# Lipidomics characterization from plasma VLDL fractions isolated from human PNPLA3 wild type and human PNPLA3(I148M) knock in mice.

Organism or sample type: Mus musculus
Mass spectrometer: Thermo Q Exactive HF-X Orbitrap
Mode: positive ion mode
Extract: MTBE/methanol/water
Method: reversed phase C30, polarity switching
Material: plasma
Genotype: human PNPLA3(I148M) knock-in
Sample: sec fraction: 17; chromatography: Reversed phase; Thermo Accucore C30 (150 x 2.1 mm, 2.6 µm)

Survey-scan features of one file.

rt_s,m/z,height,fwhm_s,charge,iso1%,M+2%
49,355.934,6.0e5,45,-,-,-
56,353.936,1.3e6,46,-,-,-
60,202.180,7.9e5,5,1,14,-
61,217.105,1.3e7,6,1,9,1
61,261.131,1.4e6,6,1,13,-
61,327.250,1.1e6,14,1,21,-
61,226.951,5.3e5,7,-,-,-
63,212.149,8.7e5,14,1,8,-
64,239.111,9.4e5,11,1,12,-
64,231.120,7.0e5,11,-,-,-
64,225.096,7.0e5,14,-,-,-
65,213.110,6.5e5,11,1,8,-
65,201.110,5.6e5,8,-,-,-
66,215.125,5.6e6,10,1,9,-
66,243.120,9.4e5,9,1,9,-
69,233.078,1.8e6,11,1,14,-
69,257.136,5.2e6,9,1,12,-
69,273.167,2.6e6,9,1,14,-
69,285.131,5.8e5,12,-,-,-
70,229.141,4.6e6,10,1,9,-
70,251.185,1.2e6,11,1,15,-
70,271.151,1.1e6,17,1,16,-
70,315.178,7.4e5,9,1,15,-
71,299.110,2.4e7,9,1,14,2
71,261.110,8.9e6,10,1,15,1
71,277.128,4.9e6,9,1,13,2
71,207.159,3.4e6,10,1,10,2
71,224.186,2.0e6,10,1,11,24
71,269.136,1.1e6,9,-,-,-
71,235.154,1.0e6,9,-,-,-
71,252.181,1.0e6,11,-,-,-
71,203.091,7.2e5,9,-,-,-
71,315.084,6.4e5,9,1,15,-
71,254.136,5.1e5,10,-,-,-
72,294.155,3.3e6,9,1,11,-
72,322.186,1.9e6,9,1,15,-
72,239.128,9.2e5,10,-,-,-
72,216.196,7.8e5,11,1,15,21
72,244.191,5.1e5,11,-,-,-
73,247.154,1.2e6,10,1,12,-
73,264.181,1.2e6,9,-,-,-
73,214.180,6.7e5,10,-,-,-
73,365.192,5.8e5,9,1,16,-
74,250.178,5.7e5,13,-,-,-
75,228.196,1.1e6,14,1,16,-
75,279.093,8.6e5,10,1,22,-
78,207.170,1.1e6,14,1,10,-
79,317.136,1.1e6,12,1,20,-
79,393.286,9.4e5,10,1,25,-
79,376.259,6.3e5,10,1,20,-
80,230.190,6.0e5,7,1,16,-
81,299.183,9.0e5,11,1,16,-
83,249.206,1.1e6,6,1,16,-
83,225.196,7.1e5,6,1,15,-
83,266.232,6.5e5,6,-,-,-
84,244.206,1.1e7,5,1,19,2
84,332.149,3.3e6,9,1,20,3
84,271.188,7.0e5,7,1,12,-
85,337.105,1.2e7,9,1,19,2
85,315.122,1.5e6,9,1,21,-
85,360.180,9.0e5,10,1,25,-
88,288.290,7.0e5,13,1,19,-
89,272.258,5.9e5,11,1,16,-
97,403.389,6.4e5,9,1,25,-
99,306.264,2.5e6,8,1,18,2
104,429.405,6.2e5,12,1,29,-
106,343.154,3.4e6,10,1,24,3
107,365.136,1.2e7,10,1,22,3
107,360.180,5.0e6,10,1,21,3
107,388.212,1.6e6,10,-,-,-
107,381.110,5.3e5,11,1,25,-
108,431.218,8.9e5,10,1,24,-
112,312.230,5.7e5,10,1,24,-
113,267.172,6.1e6,9,1,15,1
113,291.232,6.3e5,10,1,22,-
120,279.159,2.8e6,9,1,17,-
120,301.141,7.1e5,9,1,22,-
127,431.421,9.4e6,9,1,27,4
137,457.437,8.0e6,14,1,30,5
143,387.394,7.7e5,12,1,27,-
146,214.217,1.1e6,158,-,-,-
154,413.410,7.8e5,30,1,30,-
160,355.934,7.0e5,290,-,-,-
164,293.247,5.1e5,10,1,21,-
166,330.337,9.4e5,8,1,23,-
178,356.352,7.5e5,9,1,26,-
183,353.936,1.5e6,299,-,-,-
184,459.452,6.6e6,10,1,30,5
201,529.400,2.7e7,10,1,29,5
201,464.358,1.8e6,12,1,28,-
201,528.394,1.8e6,9,-,-,-
210,487.353,1.6e6,9,1,22,6
212,544.421,5.0e5,9,1,35,-
216,500.395,9.2e5,9,1,30,-
216,684.445,5.2e5,8,1,40,-
219,456.368,1.1e6,9,1,29,-
220,654.333,8.1e5,11,1,35,8
221,412.342,7.1e5,9,1,28,-
231,636.424,2.1e6,20,1,37,-
247,358.368,8.0e5,7,1,22,-
256,284.295,1.9e6,181,-,-,-
292,354.300,1.1e6,10,1,24,-
333,382.441,1.1e6,85,1,31,-
382,242.035,5.5e5,4,-,-,-
385,284.295,2.4e6,11,1,19,-
394,600.469,5.6e5,292,1,38,-
402,496.421,8.2e5,198,-,-,-
402,644.495,5.2e5,262,-,-,-
409,540.447,8.4e5,200,-,-,-
410,391.284,2.5e6,17,1,30,-
410,413.266,1.6e6,18,1,29,-
410,452.395,6.5e5,226,-,-,-
414,628.500,6.5e5,204,-,-,-
417,393.298,7.6e5,6,1,23,-
417,371.316,5.2e5,6,1,20,-
437,701.620,1.7e7,46,1,48,-
437,723.602,7.4e6,45,1,51,12
437,789.683,1.3e6,44,-,-,-
437,699.604,1.1e6,46,1,49,-
437,745.657,7.3e5,45,-,-,-
437,721.586,7.1e5,45,1,53,-
440,718.647,9.0e5,45,1,49,15
441,790.687,6.5e5,46,-,-,-
443,681.651,6.8e6,44,1,47,11
443,703.631,5.5e6,99,1,41,10
454,436.358,5.2e5,73,-,-,-
458,312.326,6.4e5,7,1,23,-
481,338.342,1.7e6,153,-,-,-
502,729.651,5.7e5,54,1,49,-
579,466.535,5.5e5,6,1,37,-
596,393.339,6.3e5,75,-,-,-
606,786.632,5.0e5,10,1,54,-
612,680.579,6.8e5,38,1,29,-
618,657.593,2.6e6,41,1,49,-
619,679.575,1.5e6,38,-,-,-
621,659.604,5.5e5,43,-,-,-
624,637.625,6.3e5,34,-,-,-
629,801.599,2.8e6,10,1,44,13
629,493.473,7.1e5,255,-,-,-
646,683.609,6.2e5,46,1,52,-
656,801.599,3.0e6,10,1,47,13
662,573.901,9.4e5,4,-,-,-
662,443.335,5.1e5,4,-,-,-
676,494.566,2.4e6,9,1,36,8
723,730.683,8.4e5,21,1,47,-
731,707.607,1.6e7,29,1,50,12
731,687.635,6.7e6,27,1,34,8
731,744.671,6.6e5,29,-,-,-
732,703.576,1.9e6,12,1,43,24
732,667.614,1.5e6,27,1,54,-
733,806.570,1.5e7,11,1,51,15
734,685.625,2.6e7,27,1,53,-
734,702.652,4.2e6,26,1,40,-
734,773.689,3.8e6,28,1,52,16
734,828.552,6.7e5,6,1,60,-
734,209.101,5.7e5,173,-,-,-
735,376.395,8.7e6,7,1,32,5
735,665.656,7.8e6,22,1,46,12
735,253.091,5.0e6,12,1,11,7
736,267.106,5.2e6,12,1,12,-
736,225.096,3.0e6,11,1,9,6
736,832.586,2.1e6,9,1,51,23
736,211.117,1.2e6,13,-,-,-
737,760.629,4.3e6,5,1,39,12
738,738.648,8.6e7,8,1,46,12
738,737.641,4.0e6,8,-,-,-
738,521.505,9.0e5,199,-,-,-
739,369.351,1.7e6,5,1,29,-
740,789.683,9.3e5,12,1,45,18
740,859.762,5.6e5,18,1,55,-
741,759.588,1.9e7,7,1,42,11
741,570.548,1.4e7,7,1,38,9
741,742.561,3.7e6,7,1,41,12
741,729.662,2.4e6,15,1,42,11
741,764.544,1.6e6,7,1,46,12
741,745.656,1.2e6,8,1,42,10
741,758.582,9.9e5,7,-,-,-
741,569.541,7.0e5,7,-,-,-
741,743.678,6.3e5,28,-,-,-
741,745.696,6.3e5,27,-,-,-
741,770.690,6.2e5,28,1,35,-
742,830.626,9.8e5,6,1,42,-
755,782.570,1.3e7,11,1,47,13
760,808.586,1.8e6,12,1,50,15
766,355.282,4.9e5,46,1,27,-
769,758.570,2.6e7,11,1,47,13
769,780.552,5.3e5,11,1,53,-
773,522.598,6.5e6,6,1,42,8
774,784.586,2.2e6,13,1,49,16
775,686.440,1.2e6,21,-,-,-
775,801.495,5.8e5,21,1,50,-
778,680.481,6.5e6,23,1,49,12
779,663.454,8.7e6,21,1,43,12
779,751.518,3.6e6,27,1,51,-
779,723.513,1.4e6,22,1,54,16
779,726.463,7.9e5,22,1,51,-
779,748.523,7.7e5,24,-,-,-
780,685.436,2.8e6,21,-,-,-
788,747.524,1.1e6,21,-,-,-
788,707.492,9.5e5,21,-,-,-
788,679.576,6.9e5,7,-,-,-
789,745.658,1.3e6,12,1,58,13
789,729.661,8.4e5,12,1,41,-
790,753.614,2.8e8,10,1,44,11
791,752.608,1.8e7,10,-,-,-
791,775.596,1.1e7,8,1,45,12
791,764.603,1.3e6,7,2,63,-
791,789.684,1.2e6,13,1,56,21
791,776.099,7.4e5,6,-,-,-
791,774.591,6.9e5,8,-,-,-
791,772.586,5.4e5,7,2,59,-
791,843.584,5.3e5,9,1,70,-
792,751.600,7.0e5,10,-,-,-
793,784.586,1.8e6,12,1,61,-
794,753.678,1.6e6,10,-,-,-
795,723.602,7.9e6,19,1,50,14
810,711.567,3.7e6,7,1,41,10
820,684.204,1.4e6,9,-,-,-
820,685.204,1.1e6,8,1,62,34
828,713.656,1.4e6,15,1,53,-
828,736.641,5.7e5,14,1,26,-
831,735.638,9.8e5,15,-,-,-
838,834.602,2.6e6,11,1,52,17
842,734.570,8.5e5,12,-,-,-
848,760.586,8.0e6,12,1,49,14
854,225.171,4.1e6,869,-,-,-
861,810.601,7.3e6,11,1,55,16
868,983.876,2.8e7,9,1,70,36
868,1005.858,1.3e7,9,1,69,25
868,1000.902,2.0e6,8,1,70,26
868,1071.940,1.9e6,9,1,81,27
868,1027.913,8.4e5,8,1,95,-
868,1021.832,6.4e5,10,1,70,33
869,550.629,7.1e6,8,1,46,9
869,1042.927,7.1e5,9,1,85,-
870,227.070,7.1e5,444,-,-,-
871,963.907,5.5e6,8,1,61,21
876,786.602,8.9e6,12,1,52,14
900,758.222,1.5e6,7,-,-,-
900,759.223,1.2e6,7,1,71,35
902,812.617,7.4e5,12,1,55,19
935,636.557,7.0e5,7,1,41,-
946,663.581,5.5e5,11,1,54,-
947,658.625,5.4e5,10,1,44,-
952,788.616,9.6e5,13,1,49,15
955,605.584,1.6e6,6,1,41,-
955,610.540,1.4e6,6,1,41,10
969,565.567,5.7e5,9,1,41,-
970,832.241,1.3e6,6,1,73,66
981,226.174,5.2e5,443,-,-,-
990,246.101,6.8e5,432,-,-,-
991,505.510,5.1e5,240,-,-,-
1004,764.641,7.1e5,11,1,47,-
1005,769.596,5.2e5,11,1,56,-
1019,906.260,1.1e6,7,1,83,82
1022,813.685,1.2e6,11,1,51,16
1026,691.612,3.4e6,8,1,50,13
1026,669.630,2.0e6,7,1,49,-
1026,757.694,8.9e5,8,1,61,-
1027,686.657,3.1e6,7,1,43,9
1027,649.661,1.2e6,8,1,42,-
1027,671.642,9.5e5,7,1,41,-
1028,369.352,1.2e6,9,1,38,-
1028,558.489,7.2e5,10,1,41,-
1028,563.444,7.1e5,11,1,39,-
1029,215.125,6.8e5,455,-,-,-
1033,787.668,6.9e5,9,1,51,-
1054,766.656,7.3e5,11,1,51,-
1054,771.612,6.2e5,11,1,49,-
1057,980.279,1.0e6,6,1,98,95
1059,961.832,8.9e5,7,1,73,23
1059,939.849,7.3e5,7,1,69,49
1066,563.534,5.2e5,110,-,-,-
1076,967.881,3.0e6,7,1,73,56
1077,989.863,2.9e6,7,1,72,27
1077,947.912,9.3e5,7,1,67,26
1088,1056.298,1.1e6,5,1,58,35
1088,1054.298,9.3e5,5,1,103,-
1094,533.541,5.5e5,156,-,-,-
1094,985.884,5.2e5,26,-,-,-
1103,209.176,1.5e6,719,-,-,-
1108,989.863,6.0e6,7,1,68,23
1108,984.906,1.0e6,5,1,72,34
1108,1055.945,7.0e5,7,1,83,28
1109,967.881,6.1e6,7,1,68,45
1109,947.912,1.3e6,8,1,67,31
1115,1129.318,9.4e5,6,1,88,64
1115,1128.318,7.5e5,6,-,-,-
1140,327.250,2.3e6,472,-,-,-
1155,591.565,5.6e5,107,-,-,-
1175,942.755,9.5e5,6,1,60,27
1175,992.771,8.7e5,5,1,63,33
1187,561.572,5.0e5,145,-,-,-
1189,968.771,1.3e6,6,1,72,31
1190,679.576,6.6e5,248,-,-,-
1192,868.740,1.6e6,8,1,60,19
1194,892.740,8.2e5,7,1,70,-
1195,918.756,2.5e6,7,1,66,35
1195,923.711,6.7e5,8,1,63,35
1198,899.711,8.7e5,7,1,60,24
1199,894.755,3.5e6,7,1,59,-
1200,944.771,8.3e6,5,1,70,26
1200,271.152,2.3e6,478,-,-,-
1200,949.727,1.7e6,5,1,75,28
1200,721.586,9.2e5,140,-,-,-
1200,250.178,8.6e5,280,-,-,-
1200,234.097,7.9e5,796,-,-,-
1200,1015.809,7.6e5,5,1,72,28
1200,413.266,5.2e5,336,-,-,-
1203,355.282,8.9e5,344,1,28,-
1205,343.173,1.9e6,360,-,-,-
1205,408.309,1.2e6,286,1,27,-
1207,868.740,1.8e6,7,1,68,-
1207,994.787,6.5e5,5,1,71,35
1208,918.756,1.2e6,7,1,69,-
1208,842.724,6.0e5,7,1,65,-
1209,968.771,2.0e6,5,1,71,-
1211,926.730,8.4e5,11,-,-,-
1212,818.724,1.2e6,14,1,58,18
1212,906.755,5.0e5,6,1,57,-
1213,792.709,7.2e5,8,1,51,-
1217,844.740,3.7e6,16,1,62,18
1217,849.695,8.3e5,16,1,56,21
1218,870.756,1.4e7,8,1,61,19
1218,875.711,2.8e6,7,1,52,23
1218,941.792,1.3e6,7,1,66,25
1218,371.277,8.1e5,289,-,-,-
1219,894.756,7.1e6,11,1,64,-
1219,970.786,1.6e6,7,1,75,31
1219,899.711,1.4e6,6,1,64,-
1219,965.792,5.9e5,11,1,81,-
1220,944.771,2.8e6,7,1,77,-
1220,949.728,5.0e5,5,1,56,-
1222,901.726,3.5e6,9,1,60,22
1222,967.808,1.9e6,10,1,58,19
1223,896.771,2.1e7,10,1,63,20
1226,868.740,8.9e5,5,1,58,-
1228,951.742,2.2e6,6,1,70,23
1228,1017.825,1.4e6,6,1,89,34
1229,946.787,2.2e7,6,1,67,26
1229,875.711,2.1e6,8,1,67,23
1229,941.792,1.4e6,6,1,59,20
1229,832.740,6.7e5,6,1,60,-
1230,920.771,4.9e7,6,1,65,24
1230,870.756,1.6e7,6,1,63,20
1230,991.809,3.5e6,6,1,75,29
1230,968.917,6.8e5,6,1,94,-
1230,941.703,6.4e5,7,1,62,-
1230,230.187,5.0e5,6,-,-,-
1231,925.727,5.2e6,6,1,70,-
1231,973.803,5.9e5,10,-,-,-
1233,885.774,9.3e5,6,1,25,-
1233,972.802,5.9e5,10,-,-,-
1234,858.755,1.9e6,6,1,71,19
1234,884.771,1.0e6,7,-,-,-
1236,844.740,9.2e5,7,1,62,-
1240,927.742,2.4e6,9,1,66,26
1240,993.825,1.5e6,8,1,73,25
1240,705.639,5.4e5,229,-,-,-
1240,922.787,1.8e7,8,1,64,23
1240,901.726,4.0e6,6,1,62,-
1240,908.771,7.8e5,7,1,69,-
1241,896.771,3.2e7,6,1,63,-
1241,967.809,2.4e6,5,1,59,-
1241,794.724,8.4e5,7,1,63,-
1246,846.756,3.8e7,6,1,59,19
1246,851.711,4.3e6,6,1,64,17
1246,917.792,2.8e6,6,1,67,24
1247,820.740,5.4e6,7,1,59,17
1247,825.695,5.6e5,11,1,74,-
1248,919.717,6.7e5,7,-,-,-
1248,934.786,5.7e5,7,1,86,-
1248,903.742,7.2e6,6,1,54,23
1249,898.787,9.6e7,6,1,63,21
1249,969.824,6.9e6,6,1,67,26
1249,250.988,1.2e6,471,-,-,-
1249,224.691,9.2e5,6,-,-,-
1249,965.829,7.3e5,5,1,81,-
1249,224.698,6.9e5,5,-,-,-
1249,224.942,6.1e5,6,-,-,-
1249,952.815,5.0e5,8,-,-,-
1250,939.812,1.4e6,6,-,-,-
1250,218.445,9.0e5,5,-,-,-
1250,1029.882,6.4e5,7,1,86,-
1250,914.816,5.8e5,6,-,-,-
1251,872.771,2.1e8,5,1,58,19
1251,943.808,1.5e7,5,1,64,22
1251,877.726,1.4e7,6,1,63,19
1251,218.188,1.9e6,5,2,19,-
1251,893.700,1.6e6,6,1,53,28
1251,218.195,1.4e6,5,-,-,-
1251,915.814,1.3e6,6,1,57,-
1251,454.374,1.2e6,392,-,-,-
1251,218.439,1.1e6,5,-,-,-
1251,575.503,1.0e6,6,1,34,23
1251,928.798,8.7e5,8,1,79,-
1251,927.809,7.9e5,9,-,-,-
1251,599.504,7.7e5,6,-,-,-
1251,224.921,5.0e5,14,-,-,-
1252,940.814,1.5e6,7,1,66,-
